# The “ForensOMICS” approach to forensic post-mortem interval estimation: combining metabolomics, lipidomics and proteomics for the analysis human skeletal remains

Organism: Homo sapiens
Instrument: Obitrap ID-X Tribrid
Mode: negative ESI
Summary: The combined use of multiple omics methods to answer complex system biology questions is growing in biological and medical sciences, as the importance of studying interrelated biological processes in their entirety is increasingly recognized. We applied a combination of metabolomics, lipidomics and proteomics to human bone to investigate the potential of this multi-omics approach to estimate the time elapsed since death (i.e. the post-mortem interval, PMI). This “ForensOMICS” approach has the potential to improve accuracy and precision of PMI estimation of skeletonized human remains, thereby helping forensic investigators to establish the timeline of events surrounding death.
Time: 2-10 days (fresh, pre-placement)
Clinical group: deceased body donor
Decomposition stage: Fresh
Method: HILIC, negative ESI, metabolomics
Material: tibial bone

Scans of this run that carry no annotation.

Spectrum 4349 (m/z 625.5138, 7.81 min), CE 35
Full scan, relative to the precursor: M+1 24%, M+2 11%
strong (>30%): 236.104 315.061 221.153 293.174 447.159 433.723 251.012 314.968 429.283 193.917

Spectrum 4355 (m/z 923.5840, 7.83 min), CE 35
strong (>30%): 855.593
medium (5-30%): 484.761 125.096 281.247 555.713 735.510 288.132 382.433 108.890 282.933 165.055 131.957 101.974 129.873 97.873

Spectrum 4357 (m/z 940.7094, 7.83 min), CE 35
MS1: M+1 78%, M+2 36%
strong (>30%): 750.187 712.117 472.201 440.775 330.913 478.280 323.894 323.272 266.927 181.952 162.164 438.847 168.945 123.059 124.138 101.999

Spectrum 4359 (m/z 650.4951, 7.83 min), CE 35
strong (>30%): 112.985 174.955
medium (5-30%): 227.809 304.776 480.296 222.050 455.401 388.212 551.617 386.433

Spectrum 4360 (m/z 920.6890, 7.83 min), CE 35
strong (>30%): 742.607 874.704
medium (5-30%): 158.974 794.559 100.933 163.120 122.109 102.988 105.103 97.882

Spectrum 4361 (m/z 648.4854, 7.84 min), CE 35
strong (>30%): 612.394 480.296 163.133 110.975 384.933 422.836 450.424

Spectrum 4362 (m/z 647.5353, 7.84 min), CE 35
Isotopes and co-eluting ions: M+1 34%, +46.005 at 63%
strong (>30%): 200.015 457.102 164.969 333.001 218.759

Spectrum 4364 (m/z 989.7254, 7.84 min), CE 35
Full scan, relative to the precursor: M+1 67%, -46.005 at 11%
strong (>30%): 281.246 293.211 112.985 145.950 196.206 306.699 161.915 209.776 198.083 112.974 98.061
medium (5-30%): 113.959 110.146

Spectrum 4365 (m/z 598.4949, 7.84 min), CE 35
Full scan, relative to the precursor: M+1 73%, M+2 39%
strong (>30%): 463.272 553.323
medium (5-30%): 134.977 205.229 104.089 75.068 334.758 532.325 171.148 175.996 225.966 115.034 150.843

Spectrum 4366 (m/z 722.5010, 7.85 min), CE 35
strong (>30%): 158.976 83.050 100.934 115.921 458.322 255.233
medium (5-30%): 256.237 145.050 84.053 163.027 286.145 139.981 700.615 156.931 183.985

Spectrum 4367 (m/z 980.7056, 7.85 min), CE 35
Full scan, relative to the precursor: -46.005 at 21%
strong (>30%): 255.231 730.981 806.403 645.793 298.845 305.256 226.743 351.312 167.959 258.172 253.907 173.894 141.835 110.859 139.040 99.882

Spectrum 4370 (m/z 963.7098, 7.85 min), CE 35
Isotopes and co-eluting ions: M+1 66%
strong (>30%): 255.231 281.247 293.211 112.985
medium (5-30%): 385.685 639.068 547.389 562.650 218.155 265.080 161.894
